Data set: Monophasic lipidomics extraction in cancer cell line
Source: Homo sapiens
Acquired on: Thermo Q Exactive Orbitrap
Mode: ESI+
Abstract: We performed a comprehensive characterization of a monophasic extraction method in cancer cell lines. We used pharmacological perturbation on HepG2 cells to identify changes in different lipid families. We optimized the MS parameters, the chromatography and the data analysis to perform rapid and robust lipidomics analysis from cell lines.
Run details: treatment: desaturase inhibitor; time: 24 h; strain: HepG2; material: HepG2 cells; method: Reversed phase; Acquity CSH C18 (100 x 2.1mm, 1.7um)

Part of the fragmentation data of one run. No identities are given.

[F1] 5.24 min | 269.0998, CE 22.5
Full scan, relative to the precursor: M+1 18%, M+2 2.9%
| Ion m/z | intensity |
| ---: | ---: |
| 116.143 | 11 |
| 130.159 | 1 |
| 181.922 | 1 |
| 251.202 | 1 |
| 269.099 | 100 |

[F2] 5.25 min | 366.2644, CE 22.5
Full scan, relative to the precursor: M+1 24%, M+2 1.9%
| Ion m/z | intensity |
| ---: | ---: |
| 88.112 | 100 |

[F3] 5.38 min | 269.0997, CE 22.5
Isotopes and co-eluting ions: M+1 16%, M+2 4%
| Ion m/z | intensity |
| ---: | ---: |
| 74.935 | 1 |
| 88.003 | 1 |
| 104.873 | 1 |
| 116.143 | 12 |
| 149.023 | 1 |
| 241.067 | 1 |
| 269.099 | 100 |

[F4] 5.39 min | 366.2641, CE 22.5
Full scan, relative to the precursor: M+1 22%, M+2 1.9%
| Ion m/z | intensity |
| ---: | ---: |
| 88.112 | 100 |

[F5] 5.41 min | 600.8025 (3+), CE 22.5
| Ion m/z | intensity |
| ---: | ---: |
| 133.086 | 2 |
| 158.563 | 2 |
| 217.382 | 3 |
| 284.888 | 4 |
| 386.838 | 19 |
| 404.847 | 100 |
| 439.405 | 4 |
| 502.829 | 4 |

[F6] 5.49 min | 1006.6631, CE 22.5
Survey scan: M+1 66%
| Ion m/z | intensity |
| ---: | ---: |
| 259.169 | 14 |
| 377.197 | 32 |
| 415.175 | 49 |
| 471.240 | 27 |
| 487.197 | 75 |
| 525.247 | 14 |
| 527.300 | 40 |
| 543.257 | 36 |
| 581.310 | 33 |
| 599.322 | 59 |
| 635.249 | 100 |
| 653.259 | 92 |
| 691.311 | 52 |
| 709.323 | 57 |
| 711.444 | 28 |
| 731.410 | 23 |
| 747.371 | 46 |
| 803.435 | 21 |

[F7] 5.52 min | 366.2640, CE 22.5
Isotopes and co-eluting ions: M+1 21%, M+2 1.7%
| Ion m/z | intensity |
| ---: | ---: |
| 88.112 | 100 |

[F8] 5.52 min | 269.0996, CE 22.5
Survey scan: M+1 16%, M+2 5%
| Ion m/z | intensity |
| ---: | ---: |
| 83.086 | 1 |
| 109.043 | 1 |
| 116.143 | 11 |
| 241.067 | 1 |
| 269.099 | 100 |

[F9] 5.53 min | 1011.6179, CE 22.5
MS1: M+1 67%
| Ion m/z | intensity |
| ---: | ---: |
| 175.063 | 3 |
| 334.036 | 4 |
| 454.977 | 4 |
| 473.000 | 4 |
| 617.415 | 4 |
| 999.281 | 4 |
| 1011.617 | 100 |

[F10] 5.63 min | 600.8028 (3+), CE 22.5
| Ion m/z | intensity |
| ---: | ---: |
| 183.338 | 3 |
| 200.689 | 3 |
| 259.120 | 3 |
| 368.823 | 3 |
| 386.837 | 20 |
| 404.846 | 100 |
| 415.257 | 3 |
| 430.167 | 5 |
| 466.802 | 3 |
| 502.826 | 4 |
| 533.582 | 4 |
| 565.863 | 4 |
| 957.726 | 4 |
| 992.345 | 4 |

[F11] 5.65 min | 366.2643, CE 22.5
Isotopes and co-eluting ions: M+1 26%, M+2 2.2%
| Ion m/z | intensity |
| ---: | ---: |
| 88.112 | 100 |
| 91.234 | 2 |

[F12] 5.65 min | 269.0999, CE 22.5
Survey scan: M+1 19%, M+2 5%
| Ion m/z | intensity |
| ---: | ---: |
| 52.012 | 1 |
| 116.144 | 10 |
| 147.065 | 1 |
| 149.024 | 2 |
| 269.099 | 100 |

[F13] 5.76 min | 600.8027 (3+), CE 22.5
| Ion m/z | intensity |
| ---: | ---: |
| 150.792 | 2 |
| 156.252 | 2 |
| 234.813 | 3 |
| 247.437 | 3 |
| 254.973 | 2 |
| 257.259 | 3 |
| 297.816 | 3 |
| 386.838 | 17 |
| 404.847 | 100 |
| 459.661 | 3 |
| 502.825 | 4 |
| 732.594 | 4 |
| 1447.191 | 4 |

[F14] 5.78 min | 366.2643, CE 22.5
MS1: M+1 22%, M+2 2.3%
| Ion m/z | intensity |
| ---: | ---: |
| 88.112 | 100 |
| 91.232 | 1 |
| 91.237 | 1 |

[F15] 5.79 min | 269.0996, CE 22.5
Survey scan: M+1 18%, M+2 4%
| Ion m/z | intensity |
| ---: | ---: |
| 116.143 | 11 |
| 170.132 | 1 |
| 195.802 | 1 |
| 251.199 | 2 |
| 260.295 | 1 |
| 269.099 | 100 |

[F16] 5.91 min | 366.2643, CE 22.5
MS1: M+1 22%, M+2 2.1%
| Ion m/z | intensity |
| ---: | ---: |
| 88.112 | 100 |

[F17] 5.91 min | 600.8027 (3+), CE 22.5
| Ion m/z | intensity |
| ---: | ---: |
| 138.089 | 2 |
| 147.226 | 2 |
| 164.929 | 3 |
| 208.682 | 3 |
| 218.865 | 3 |
| 266.879 | 3 |
| 284.890 | 4 |
| 338.730 | 3 |
| 386.838 | 23 |
| 404.847 | 100 |
| 404.899 | 4 |
| 415.257 | 4 |
| 502.828 | 4 |
| 676.327 | 3 |
| 1055.676 | 4 |

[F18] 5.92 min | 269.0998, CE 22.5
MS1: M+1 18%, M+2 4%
| Ion m/z | intensity |
| ---: | ---: |
| 116.143 | 12 |
| 116.842 | 1 |
| 149.023 | 1 |
| 178.083 | 1 |
| 269.099 | 100 |

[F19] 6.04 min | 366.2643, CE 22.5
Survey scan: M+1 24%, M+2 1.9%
| Ion m/z | intensity |
| ---: | ---: |
| 88.112 | 100 |
| 91.235 | 3 |

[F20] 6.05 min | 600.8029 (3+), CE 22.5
| Ion m/z | intensity |
| ---: | ---: |
| 172.284 | 3 |
| 198.914 | 3 |
| 284.890 | 6 |
| 299.198 | 3 |
| 358.053 | 3 |
| 386.838 | 20 |
| 404.847 | 100 |
| 409.279 | 3 |
| 447.523 | 3 |
| 496.859 | 3 |
| 502.822 | 5 |
| 647.892 | 4 |
| 851.858 | 4 |
| 969.477 | 4 |
| 1016.795 | 4 |
| 1054.533 | 4 |
| 1061.875 | 4 |
| 1458.234 | 5 |

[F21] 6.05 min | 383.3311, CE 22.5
| Ion m/z | intensity |
| ---: | ---: |
| 102.128 | 2 |
| 142.948 | 10 |
| 144.092 | 3 |
| 164.930 | 74 |
| 244.897 | 9 |
| 253.193 | 4 |
| 257.190 | 4 |
| 262.907 | 14 |
| 266.879 | 42 |
| 271.205 | 44 |
| 284.888 | 86 |
| 365.318 | 3 |
| 383.330 | 100 |

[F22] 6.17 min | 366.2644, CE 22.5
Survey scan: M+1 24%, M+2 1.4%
| Ion m/z | intensity |
| ---: | ---: |
| 88.112 | 100 |

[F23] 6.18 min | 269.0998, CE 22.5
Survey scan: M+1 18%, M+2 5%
| Ion m/z | intensity |
| ---: | ---: |
| 72.073 | 1 |
| 116.143 | 13 |
| 131.066 | 1 |
| 145.024 | 1 |
| 149.023 | 1 |
| 269.099 | 100 |

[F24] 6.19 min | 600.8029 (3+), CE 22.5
| Ion m/z | intensity |
| ---: | ---: |
| 186.021 | 2 |
| 202.399 | 2 |
| 233.536 | 2 |
| 239.770 | 3 |
| 282.497 | 2 |
| 318.690 | 2 |
| 386.836 | 23 |
| 390.458 | 3 |
| 404.847 | 100 |
| 404.899 | 4 |
| 415.257 | 3 |
| 502.821 | 5 |
| 705.896 | 3 |
| 952.582 | 4 |
| 1504.083 | 4 |

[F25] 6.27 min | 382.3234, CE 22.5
| Ion m/z | intensity |
| ---: | ---: |
| 164.930 | 23 |
| 183.117 | 5 |
| 196.125 | 21 |
| 197.132 | 14 |
| 198.140 | 3 |
| 209.132 | 24 |
| 210.140 | 14 |
| 211.147 | 10 |
| 223.148 | 4 |
| 224.156 | 8 |
| 225.165 | 7 |
| 251.179 | 39 |
| 262.908 | 4 |
| 266.877 | 13 |
| 284.888 | 26 |
| 349.289 | 17 |
| 364.312 | 100 |
| 367.300 | 5 |

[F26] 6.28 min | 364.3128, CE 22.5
| Ion m/z | intensity |
| ---: | ---: |
| 60.044 | 4 |
| 63.972 | 5 |
| 69.024 | 5 |
| 90.974 | 6 |
| 146.183 | 5 |
| 151.097 | 8 |
| 196.124 | 25 |
| 209.132 | 17 |
| 210.140 | 10 |
| 211.149 | 8 |
| 225.164 | 5 |
| 251.180 | 26 |
| 300.137 | 5 |
| 349.288 | 10 |
| 364.312 | 100 |

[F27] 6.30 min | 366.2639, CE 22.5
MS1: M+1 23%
| Ion m/z | intensity |
| ---: | ---: |
| 88.112 | 100 |

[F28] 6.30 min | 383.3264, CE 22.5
| Ion m/z | intensity |
| ---: | ---: |
| 164.930 | 41 |
| 196.125 | 11 |
| 197.130 | 14 |
| 198.137 | 4 |
| 209.133 | 10 |
| 210.138 | 18 |
| 211.145 | 10 |
| 212.152 | 4 |
| 224.155 | 5 |
| 225.162 | 10 |
| 251.180 | 12 |
| 252.183 | 24 |
| 262.908 | 5 |
| 266.878 | 25 |
| 284.888 | 51 |
| 350.291 | 18 |
| 365.316 | 100 |
| 383.332 | 21 |

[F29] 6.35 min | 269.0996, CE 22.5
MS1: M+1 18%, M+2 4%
| Ion m/z | intensity |
| ---: | ---: |
| 61.048 | 1 |
| 88.060 | 1 |
| 116.143 | 15 |
| 269.099 | 100 |

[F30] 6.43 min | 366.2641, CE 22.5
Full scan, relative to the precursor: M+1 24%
| Ion m/z | intensity |
| ---: | ---: |
| 88.112 | 100 |
| 91.235 | 4 |

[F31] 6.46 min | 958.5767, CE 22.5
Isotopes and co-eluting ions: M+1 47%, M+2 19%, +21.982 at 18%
| Ion m/z | intensity |
| ---: | ---: |
| 163.147 | 4 |
| 252.268 | 20 |
| 264.268 | 100 |
| 272.259 | 7 |
| 282.279 | 7 |
| 346.008 | 4 |
| 506.491 | 25 |
| 518.494 | 94 |
| 520.513 | 6 |
| 536.503 | 98 |
| 698.560 | 6 |
| 860.607 | 31 |

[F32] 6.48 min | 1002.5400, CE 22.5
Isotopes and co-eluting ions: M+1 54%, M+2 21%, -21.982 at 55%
| Ion m/z | intensity |
| ---: | ---: |
| 142.034 | 3 |
| 145.948 | 2 |
| 231.906 | 2 |
| 321.214 | 2 |
| 415.909 | 2 |
| 762.000 | 3 |
| 921.301 | 3 |
| 1002.540 | 100 |

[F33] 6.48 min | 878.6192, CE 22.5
| Ion m/z | intensity |
| ---: | ---: |
| 86.097 | 2 |
| 184.073 | 100 |
| 252.270 | 4 |
| 264.268 | 23 |
| 272.259 | 1 |
| 282.279 | 1 |
| 506.493 | 6 |
| 518.493 | 18 |
| 520.511 | 1 |
| 536.504 | 19 |
| 860.601 | 4 |

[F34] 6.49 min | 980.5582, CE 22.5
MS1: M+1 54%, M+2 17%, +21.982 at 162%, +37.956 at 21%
| Ion m/z | intensity |
| ---: | ---: |
| 186.095 | 3 |
| 200.115 | 3 |
| 227.736 | 3 |
| 354.805 | 3 |
| 434.370 | 3 |
| 440.829 | 3 |
| 534.968 | 3 |
| 590.451 | 3 |
| 636.103 | 3 |
| 738.545 | 12 |
| 882.585 | 5 |
| 900.599 | 100 |

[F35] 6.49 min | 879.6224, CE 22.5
| Ion m/z | intensity |
| ---: | ---: |
| 184.073 | 100 |
| 185.077 | 7 |
| 223.187 | 1 |
| 259.956 | 1 |
| 264.268 | 14 |
| 265.272 | 8 |
| 270.136 | 1 |
| 282.280 | 1 |
| 507.497 | 6 |
| 512.106 | 1 |
| 518.492 | 9 |
| 519.498 | 17 |
| 521.104 | 2 |
| 521.509 | 1 |
| 536.507 | 9 |
| 537.506 | 15 |
| 623.661 | 1 |
| 861.612 | 1 |

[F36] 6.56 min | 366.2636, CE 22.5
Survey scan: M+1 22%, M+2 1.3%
| Ion m/z | intensity |
| ---: | ---: |
| 88.112 | 100 |

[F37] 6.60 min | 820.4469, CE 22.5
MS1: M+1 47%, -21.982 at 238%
| Ion m/z | intensity |
| ---: | ---: |
| 86.096 | 6 |
| 116.143 | 4 |
| 144.979 | 4 |
| 146.982 | 28 |
| 176.042 | 4 |
| 192.971 | 4 |
| 342.040 | 4 |
| 444.453 | 4 |
| 495.442 | 5 |
| 517.420 | 21 |
| 641.414 | 40 |
| 700.487 | 100 |

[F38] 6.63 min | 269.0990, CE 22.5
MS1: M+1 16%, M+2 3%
| Ion m/z | intensity |
| ---: | ---: |
| 116.143 | 10 |
| 118.967 | 2 |
| 182.952 | 1 |
| 266.155 | 2 |
| 269.099 | 100 |

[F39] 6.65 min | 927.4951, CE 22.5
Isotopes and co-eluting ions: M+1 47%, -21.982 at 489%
| Ion m/z | intensity |
| ---: | ---: |
| 87.871 | 3 |
| 235.818 | 4 |
| 286.990 | 86 |
| 383.940 | 4 |
| 508.977 | 4 |
| 761.107 | 4 |
| 864.614 | 4 |
| 927.495 | 100 |

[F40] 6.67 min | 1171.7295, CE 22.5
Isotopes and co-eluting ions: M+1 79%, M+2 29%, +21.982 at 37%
| Ion m/z | intensity |
| ---: | ---: |
| 177.180 | 4 |
| 193.044 | 5 |
| 259.030 | 4 |
| 274.093 | 23 |
| 292.104 | 10 |
| 324.079 | 5 |
| 419.759 | 5 |
| 520.514 | 5 |
| 538.519 | 100 |
| 556.528 | 77 |
| 639.194 | 6 |

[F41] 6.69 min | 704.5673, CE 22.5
| Ion m/z | intensity |
| ---: | ---: |
| 86.097 | 1 |
| 184.073 | 100 |
| 185.077 | 3 |
| 186.078 | 2 |

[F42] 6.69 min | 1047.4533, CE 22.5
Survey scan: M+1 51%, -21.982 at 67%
| Ion m/z | intensity |
| ---: | ---: |
| 143.041 | 6 |
| 155.164 | 6 |
| 286.990 | 42 |
| 341.987 | 7 |
| 368.347 | 7 |
| 378.013 | 7 |
| 409.259 | 9 |
| 435.288 | 7 |
| 517.251 | 7 |
| 589.468 | 8 |
| 927.493 | 100 |
| 1047.454 | 11 |

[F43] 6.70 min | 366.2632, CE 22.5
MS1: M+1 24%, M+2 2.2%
| Ion m/z | intensity |
| ---: | ---: |
| 88.112 | 100 |
| 91.236 | 4 |

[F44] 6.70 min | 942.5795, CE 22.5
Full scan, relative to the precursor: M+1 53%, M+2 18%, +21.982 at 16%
| Ion m/z | intensity |
| ---: | ---: |
| 96.867 | 2 |
| 137.884 | 3 |
| 252.268 | 3 |
| 261.799 | 2 |
| 264.268 | 100 |
| 282.279 | 11 |
| 302.964 | 2 |
| 383.802 | 2 |
| 502.498 | 19 |
| 520.509 | 77 |
| 529.228 | 3 |
| 682.559 | 11 |
| 844.613 | 30 |

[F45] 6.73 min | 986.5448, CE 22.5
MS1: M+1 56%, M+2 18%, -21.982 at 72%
| Ion m/z | intensity |
| ---: | ---: |
| 76.880 | 4 |
| 77.036 | 4 |
| 117.069 | 4 |
| 119.101 | 4 |
| 213.061 | 4 |
| 408.457 | 6 |
| 700.573 | 4 |
| 920.685 | 5 |
| 986.545 | 100 |

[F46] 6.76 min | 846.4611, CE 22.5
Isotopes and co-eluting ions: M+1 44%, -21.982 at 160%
| Ion m/z | intensity |
| ---: | ---: |
| 62.890 | 4 |
| 86.898 | 6 |
| 146.982 | 21 |
| 189.155 | 5 |
| 266.914 | 5 |
| 381.820 | 5 |
| 543.442 | 10 |
| 667.430 | 32 |
| 679.863 | 6 |
| 726.502 | 100 |

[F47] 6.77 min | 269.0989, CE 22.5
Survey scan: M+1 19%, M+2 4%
| Ion m/z | intensity |
| ---: | ---: |
| 116.143 | 10 |
| 149.023 | 1 |
| 173.981 | 1 |
| 269.099 | 100 |

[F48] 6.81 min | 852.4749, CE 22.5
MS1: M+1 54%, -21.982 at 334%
| Ion m/z | intensity |
| ---: | ---: |
| 85.050 | 4 |
| 88.112 | 3 |
| 142.949 | 3 |
| 353.309 | 3 |
| 509.206 | 9 |
| 546.790 | 3 |
| 765.443 | 100 |
| 852.476 | 36 |

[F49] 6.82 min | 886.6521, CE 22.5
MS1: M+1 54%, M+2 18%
| Ion m/z | intensity |
| ---: | ---: |
| 88.112 | 100 |
| 194.061 | 5 |
| 236.265 | 5 |
| 275.964 | 5 |

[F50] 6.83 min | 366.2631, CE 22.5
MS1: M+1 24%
| Ion m/z | intensity |
| ---: | ---: |
| 88.112 | 100 |
| 91.234 | 6 |

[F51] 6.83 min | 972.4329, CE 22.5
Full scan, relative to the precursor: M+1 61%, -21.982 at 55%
| Ion m/z | intensity |
| ---: | ---: |
| 515.926 | 9 |
| 712.122 | 9 |
| 753.445 | 11 |
| 787.430 | 61 |
| 787.561 | 10 |
| 874.456 | 100 |
| 915.292 | 9 |

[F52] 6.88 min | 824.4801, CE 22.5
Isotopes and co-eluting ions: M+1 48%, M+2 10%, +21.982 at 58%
| Ion m/z | intensity |
| ---: | ---: |
| 124.129 | 4 |
| 141.012 | 4 |
| 146.982 | 33 |
| 171.026 | 5 |
| 184.073 | 6 |
| 543.437 | 31 |
| 667.436 | 41 |
| 726.504 | 100 |
| 768.082 | 5 |

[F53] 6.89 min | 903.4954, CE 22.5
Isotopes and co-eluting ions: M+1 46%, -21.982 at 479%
| Ion m/z | intensity |
| ---: | ---: |
| 75.939 | 3 |
| 142.021 | 3 |
| 147.924 | 4 |
| 156.149 | 4 |
| 163.842 | 4 |
| 286.990 | 84 |
| 525.724 | 4 |
| 625.515 | 6 |
| 626.523 | 13 |
| 710.329 | 4 |
| 903.493 | 100 |

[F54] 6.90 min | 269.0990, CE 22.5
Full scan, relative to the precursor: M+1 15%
| Ion m/z | intensity |
| ---: | ---: |
| 116.143 | 7 |
| 149.024 | 2 |
| 163.139 | 1 |
| 206.889 | 1 |
| 269.099 | 100 |

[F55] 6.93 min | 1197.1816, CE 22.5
| Ion m/z | intensity |
| ---: | ---: |
| 483.264 | 100 |
| 553.774 | 52 |
| 588.199 | 63 |
| 719.306 | 57 |
| 765.998 | 58 |
| 960.886 | 52 |

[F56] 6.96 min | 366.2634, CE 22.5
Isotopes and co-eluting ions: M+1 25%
| Ion m/z | intensity |
| ---: | ---: |
| 88.112 | 100 |
| 91.237 | 2 |

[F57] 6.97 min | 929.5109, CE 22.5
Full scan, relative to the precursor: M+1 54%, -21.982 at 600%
| Ion m/z | intensity |
| ---: | ---: |
| 286.990 | 98 |
| 307.944 | 4 |
| 332.161 | 4 |
| 333.761 | 5 |
| 658.800 | 4 |
| 705.469 | 5 |
| 717.773 | 4 |
| 929.512 | 100 |

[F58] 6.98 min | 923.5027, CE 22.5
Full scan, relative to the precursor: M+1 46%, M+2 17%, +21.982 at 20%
| Ion m/z | intensity |
| ---: | ---: |
| 77.874 | 12 |
| 80.005 | 10 |
| 88.086 | 10 |
| 209.962 | 14 |
| 270.977 | 11 |
| 298.993 | 100 |
| 303.831 | 10 |
| 467.384 | 14 |
| 587.428 | 14 |
| 923.497 | 61 |

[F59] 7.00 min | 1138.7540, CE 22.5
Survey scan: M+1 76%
| Ion m/z | intensity |
| ---: | ---: |
| 92.013 | 4 |
| 133.072 | 5 |
| 200.093 | 5 |
| 219.175 | 8 |
| 446.975 | 6 |
| 563.226 | 100 |
| 619.289 | 44 |
| 675.348 | 72 |
| 729.291 | 48 |
| 731.413 | 56 |
| 785.346 | 25 |
| 787.472 | 22 |
| 843.540 | 19 |
| 1067.188 | 6 |

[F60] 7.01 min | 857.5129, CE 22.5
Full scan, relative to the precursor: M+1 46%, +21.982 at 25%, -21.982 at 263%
| Ion m/z | intensity |
| ---: | ---: |
| 184.073 | 100 |
| 185.077 | 5 |
| 207.998 | 17 |
| 283.019 | 61 |
| 408.366 | 4 |
| 449.361 | 3 |
| 575.501 | 5 |
| 588.222 | 3 |
| 597.483 | 5 |
| 603.193 | 3 |
| 834.193 | 3 |
| 857.509 | 11 |

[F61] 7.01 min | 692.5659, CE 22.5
| Ion m/z | intensity |
| ---: | ---: |
| 86.096 | 1 |
| 184.073 | 100 |
| 185.077 | 8 |
| 186.078 | 7 |

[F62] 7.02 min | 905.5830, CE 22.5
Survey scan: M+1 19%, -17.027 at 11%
| Ion m/z | intensity |
| ---: | ---: |
| 108.894 | 9 |
| 176.930 | 11 |
| 254.034 | 10 |
| 255.315 | 11 |
| 262.185 | 9 |
| 339.289 | 14 |
| 340.293 | 39 |
| 341.294 | 14 |
| 625.525 | 16 |
| 626.523 | 64 |
| 627.524 | 65 |
| 628.530 | 100 |

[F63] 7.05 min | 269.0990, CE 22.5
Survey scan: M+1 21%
| Ion m/z | intensity |
| ---: | ---: |
| 55.076 | 1 |
| 63.033 | 1 |
| 99.049 | 1 |
| 116.143 | 9 |
| 194.815 | 2 |
| 269.099 | 100 |

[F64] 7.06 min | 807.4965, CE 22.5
| Ion m/z | intensity |
| ---: | ---: |
| 86.096 | 2 |
| 120.966 | 1 |
| 184.073 | 100 |
| 185.077 | 14 |
| 207.998 | 24 |
| 209.001 | 1 |
| 588.912 | 1 |
| 622.490 | 6 |
| 720.461 | 1 |

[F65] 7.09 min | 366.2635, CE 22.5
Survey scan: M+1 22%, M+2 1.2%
| Ion m/z | intensity |
| ---: | ---: |
| 88.112 | 100 |
| 91.232 | 2 |
| 91.238 | 1 |

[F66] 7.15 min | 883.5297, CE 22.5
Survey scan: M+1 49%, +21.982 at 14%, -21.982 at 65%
| Ion m/z | intensity |
| ---: | ---: |
| 184.073 | 55 |
| 283.019 | 100 |
| 538.432 | 6 |
| 601.514 | 10 |
| 602.625 | 5 |
| 711.143 | 6 |
| 883.519 | 23 |

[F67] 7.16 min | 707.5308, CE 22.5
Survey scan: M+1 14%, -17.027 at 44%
| Ion m/z | intensity |
| ---: | ---: |
| 77.873 | 2 |
| 184.073 | 100 |
| 185.077 | 40 |
| 186.078 | 27 |
| 187.081 | 3 |
| 328.782 | 2 |
| 423.749 | 2 |
| 446.403 | 2 |
| 707.529 | 12 |

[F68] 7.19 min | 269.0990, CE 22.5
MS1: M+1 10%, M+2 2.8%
| Ion m/z | intensity |
| ---: | ---: |
| 110.083 | 2 |
| 116.143 | 10 |
| 149.023 | 2 |
| 229.926 | 1 |
| 269.099 | 100 |

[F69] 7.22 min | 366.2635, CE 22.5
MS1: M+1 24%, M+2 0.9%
| Ion m/z | intensity |
| ---: | ---: |
| 88.112 | 100 |
| 91.231 | 2 |
| 91.237 | 3 |

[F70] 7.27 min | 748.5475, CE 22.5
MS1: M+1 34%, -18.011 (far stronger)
| Ion m/z | intensity |
| ---: | ---: |
| 83.866 | 1 |
| 130.846 | 1 |
| 171.802 | 2 |
| 184.073 | 100 |
| 200.074 | 2 |
| 272.255 | 2 |
| 292.020 | 2 |
| 334.276 | 2 |
| 535.992 | 2 |
| 563.506 | 19 |
| 748.547 | 13 |

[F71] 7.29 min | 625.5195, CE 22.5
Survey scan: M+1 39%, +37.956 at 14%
| Ion m/z | intensity |
| ---: | ---: |
| 51.986 | 10 |
| 71.086 | 13 |
| 79.054 | 10 |
| 93.070 | 14 |
| 95.086 | 24 |
| 299.936 | 13 |
| 315.042 | 11 |
| 333.718 | 13 |
| 341.305 | 15 |
| 375.323 | 12 |
| 446.144 | 13 |
| 625.516 | 100 |

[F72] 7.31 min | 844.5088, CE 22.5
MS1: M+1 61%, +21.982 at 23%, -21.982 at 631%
| Ion m/z | intensity |
| ---: | ---: |
| 84.980 | 3 |
| 120.966 | 5 |
| 184.073 | 100 |
| 207.998 | 67 |
| 245.048 | 3 |
| 250.293 | 3 |
| 386.813 | 4 |
| 637.518 | 5 |
| 659.498 | 18 |
| 844.502 | 4 |

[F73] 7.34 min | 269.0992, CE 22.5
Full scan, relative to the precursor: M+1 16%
| Ion m/z | intensity |
| ---: | ---: |
| 116.143 | 8 |
| 127.949 | 1 |
| 135.067 | 1 |
| 149.023 | 2 |
| 251.201 | 1 |
| 269.099 | 100 |

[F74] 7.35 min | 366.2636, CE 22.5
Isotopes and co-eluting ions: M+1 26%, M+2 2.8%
| Ion m/z | intensity |
| ---: | ---: |
| 88.112 | 100 |
| 91.231 | 1 |
| 91.237 | 2 |
